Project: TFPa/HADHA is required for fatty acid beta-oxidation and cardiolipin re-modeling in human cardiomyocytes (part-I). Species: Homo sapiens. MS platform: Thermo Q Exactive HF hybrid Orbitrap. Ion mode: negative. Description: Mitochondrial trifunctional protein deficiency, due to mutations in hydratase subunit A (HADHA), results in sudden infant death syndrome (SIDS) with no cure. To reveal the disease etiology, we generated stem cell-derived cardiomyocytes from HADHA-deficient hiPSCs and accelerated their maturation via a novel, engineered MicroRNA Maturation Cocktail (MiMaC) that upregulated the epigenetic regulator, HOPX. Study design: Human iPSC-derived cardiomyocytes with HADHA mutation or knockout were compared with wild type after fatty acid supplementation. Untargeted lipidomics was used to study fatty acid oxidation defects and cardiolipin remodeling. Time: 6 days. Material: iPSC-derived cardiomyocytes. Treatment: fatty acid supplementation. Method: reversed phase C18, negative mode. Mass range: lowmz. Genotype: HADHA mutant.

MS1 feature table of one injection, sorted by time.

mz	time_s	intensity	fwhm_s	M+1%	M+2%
101.9325	709	1.0e6	3	-	-
212.0187	709	7.6e5	14	-	-
135.0346	709	2.0e5	7	-	-
777.5935	710	1.5e5	11	-	-
558.3290	710	1.2e5	3	-	-
112.9844	710	9.6e5	4	-	-
370.2440	710	2.5e5	34	-	-
208.3505	710	1.5e5	29	-	-
212.0519	711	1.4e5	6	-	-
160.9729	712	3.3e5	15	-	-
101.9325	713	1.0e6	6	-	-
212.1338	713	6.1e5	6	-	-
208.3532	714	1.5e5	6	-	-
192.9578	714	1.4e5	8	-	-
469.2657	715	1.3e5	5	-	-
240.9784	715	1.3e5	2	-	-
805.6252	715	1.3e5	4	-	-
394.2632	716	6.4e5	45	-	-
819.6407	716	3.9e5	15	56	28
777.5937	716	2.1e5	4	54	-
383.1746	716	2.0e5	4	-	-
891.6800	716	1.9e5	6	-	-
211.2278	716	1.7e5	5	-	-
212.1305	717	7.8e5	13	-	-
578.4172	717	1.3e5	4	-	-
391.2591	718	1.6e5	8	-	-
1002.8104	718	1.3e5	5	-	-
212.0164	719	7.2e5	4	-	-
577.4150	719	2.6e5	44	-	-
212.0651	719	8.9e5	39	-	-
212.0591	719	4.0e5	20	-	-
705.5537	720	2.1e5	15	52	-
481.3309	720	1.9e5	21	-	-
620.4648	720	1.5e5	11	-	-
368.2473	722	6.4e5	41	-	-
208.3527	722	1.4e5	10	-	-
1073.8462	722	2.7e5	10	86	-
253.2172	722	1.7e5	4	-	-
1002.8105	722	1.6e5	4	-	-
211.2280	723	2.1e5	4	-	-
933.7279	723	1.9e5	14	-	-
212.9262	723	2.2e5	4	-	-
892.6831	723	1.2e5	4	-	-
212.0203	724	7.1e5	6	-	-
265.1480	724	1.2e5	3	-	-
212.1273	724	3.7e5	5	-	-
365.2674	725	2.9e5	40	-	-
1013.8263	725	1.5e5	8	-	-
934.7297	725	1.4e5	6	68	-
913.9696	725	1.3e5	6	-	-
391.3186	726	1.9e5	4	-	-
1075.8498	726	1.3e5	6	-	-
619.4621	727	2.9e5	29	-	-
777.5935	727	1.9e5	7	-	-
927.9863	727	1.8e5	3	81	-
395.2658	727	1.7e5	3	-	-
391.4297	727	1.3e5	12	-	-
1014.8287	727	1.2e5	9	-	-
212.0900	727	3.2e5	21	-	-
1001.8082	727	2.2e5	17	-	-
914.9741	727	1.2e5	4	-	-
1101.8780	727	1.2e5	6	-	-
287.1144	728	1.8e5	3	-	-
215.8970	728	1.4e5	10	-	-
137.0597	728	1.2e5	2	-	-
1055.8728	729	2.8e5	11	71	-
459.3273	729	1.2e5	5	-	-
465.3257	729	2.2e5	22	-	-
212.0164	730	6.7e5	4	-	-
1115.8941	730	5.0e5	11	102	61
212.1341	730	5.4e5	8	-	-
391.2588	730	1.5e5	5	-	-
615.5399	730	1.4e5	14	-	-
285.2707	730	1.8e5	11	-	-
211.2300	730	1.6e5	5	-	-
200.9968	731	1.5e5	10	-	-
212.9283	731	1.3e5	5	-	-
158.9849	731	1.2e5	7	-	-
134.0461	731	8.3e5	17	-	-
956.0166	731	1.8e5	5	70	-
212.1299	732	7.4e5	8	-	-
337.2363	732	2.5e5	16	-	-
473.2174	732	1.5e5	3	-	-
327.1811	732	1.4e5	13	-	-
970.0325	732	1.7e5	5	70	-
159.0109	732	1.2e5	5	-	-
421.2082	733	1.9e5	4	-	-
115.0388	733	1.4e5	3	-	-
395.1923	733	1.5e5	22	-	-
158.9380	734	3.3e5	2	-	-
160.9785	734	1.8e5	4	-	-
377.1819	734	1.4e5	6	-	-
208.3499	734	1.3e5	2	-	-
134.0460	734	9.0e5	2	-	-
998.0635	734	1.4e5	7	-	-
381.3738	734	1.3e5	4	-	-
211.2284	735	1.5e5	7	-	-
212.9258	735	1.4e5	7	-	-
1012.0805	737	1.4e5	3	-	-
217.1075	737	1.8e5	3	-	-
435.2238	737	1.5e5	6	-	-
208.3499	737	1.4e5	4	-	-
421.2080	738	1.3e5	4	-	-
212.0859	738	6.5e5	6	-	-
212.0217	738	3.3e5	2	-	-
121.9428	738	2.7e5	29	-	-
329.1758	738	1.9e5	13	-	-
279.2329	738	1.8e5	35	-	-
1054.1253	738	1.2e5	2	104	-
387.2029	738	1.2e5	4	-	-
335.1716	739	1.4e5	4	-	-
157.9697	739	1.3e5	7	-	-
367.3581	739	1.5e5	4	-	-
212.0588	740	3.2e5	8	-	-
212.0935	740	2.1e5	6	-	-
352.2130	740	2.0e5	18	-	-
233.1029	740	1.4e5	4	-	-
229.1443	740	1.3e5	3	-	-
243.1236	740	2.2e5	16	-	-
113.9969	740	1.9e5	2	-	-
1063.9441	740	1.5e5	2	-	-
208.3520	740	1.3e5	7	-	-
223.9844	741	5.7e5	12	-	-
1061.9407	741	2.4e5	2	-	-
282.2521	741	2.4e5	38	-	-
339.3268	741	2.0e5	7	-	-
1082.1581	741	1.7e5	3	-	-
1096.1719	741	1.6e5	4	71	-
387.9561	741	1.6e5	6	-	-
196.9649	741	1.5e5	9	-	-
331.1763	741	1.5e5	13	-	-
431.2286	741	1.4e5	13	-	-
349.1867	741	1.3e5	13	-	-
157.0860	741	1.8e5	23	-	-
115.0752	742	2.4e5	40	-	-
363.2027	742	2.2e5	15	-	-
435.3327	742	1.6e5	3	-	-
453.2345	742	1.6e5	7	-	-
465.2340	742	1.3e5	6	-	-
258.2518	743	3.8e5	39	-	-
241.1079	743	3.7e5	34	-	-
473.2827	743	3.1e5	19	32	-
171.1018	743	3.0e5	39	-	-
130.9910	743	2.3e5	25	-	-
347.1712	743	2.1e5	20	-	-
136.8905	743	2.0e5	7	-	-
211.0971	743	1.5e5	4	-	-
1139.2246	743	1.5e5	2	-	-
1124.2047	743	1.4e5	2	98	-
211.2269	743	1.4e5	5	-	-
329.1521	743	1.3e5	8	-	-
221.1544	743	1.3e5	7	-	-
212.9277	743	1.2e5	8	-	-
307.1401	743	1.2e5	5	-	-
255.0873	743	1.4e5	8	-	-
199.0970	744	1.7e5	9	-	-
255.1965	744	1.4e5	5	-	-
236.0962	744	1.2e5	6	-	-
123.0109	744	1.9e5	25	-	-
213.9633	744	1.8e5	17	-	-
373.1868	744	1.8e5	18	-	-
403.1974	744	1.7e5	13	-	-
275.1138	744	1.4e5	3	-	-
325.3112	744	1.2e5	4	-	-
150.0009	745	5.2e5	42	-	-
303.1450	745	2.2e5	22	-	-
297.2799	745	2.1e5	13	-	-
297.1530	745	1.8e5	19	-	-
289.1293	745	1.8e5	13	-	-
319.1399	745	1.5e5	11	-	-
247.1186	745	1.4e5	3	-	-
213.1491	745	1.4e5	5	-	-
375.1661	745	1.4e5	5	-	-
119.9458	745	9.3e5	46	-	-
325.1843	745	8.7e5	45	-	-
311.1688	745	7.7e5	39	-	-
333.1555	745	3.7e5	37	-	-
113.0596	745	3.5e5	37	-	-
121.9428	745	3.4e5	15	-	-
317.1606	745	3.2e5	35	-	-
269.2124	745	2.8e5	35	-	-
227.0922	745	2.8e5	31	-	-
391.1978	745	2.6e5	14	-	-
311.2956	745	2.6e5	35	-	-
197.0480	745	2.5e5	41	-	-
305.1606	745	2.5e5	37	-	-
389.2911	745	2.1e5	34	-	-
299.1501	745	1.8e5	11	-	-
435.3315	745	1.8e5	3	-	-
419.2289	745	1.7e5	5	-	-
275.1502	745	1.5e5	6	-	-
229.1078	745	1.4e5	5	-	-
1180.2668	745	1.3e5	3	112	-
1166.2504	745	1.3e5	2	-	-
389.2183	745	1.2e5	16	-	-
265.9471	746	2.8e5	30	-	-
361.1870	746	2.2e5	22	-	-
169.0862	746	1.5e5	3	-	-
447.2238	746	1.2e5	10	-	-
211.2279	748	1.5e5	4	-	-
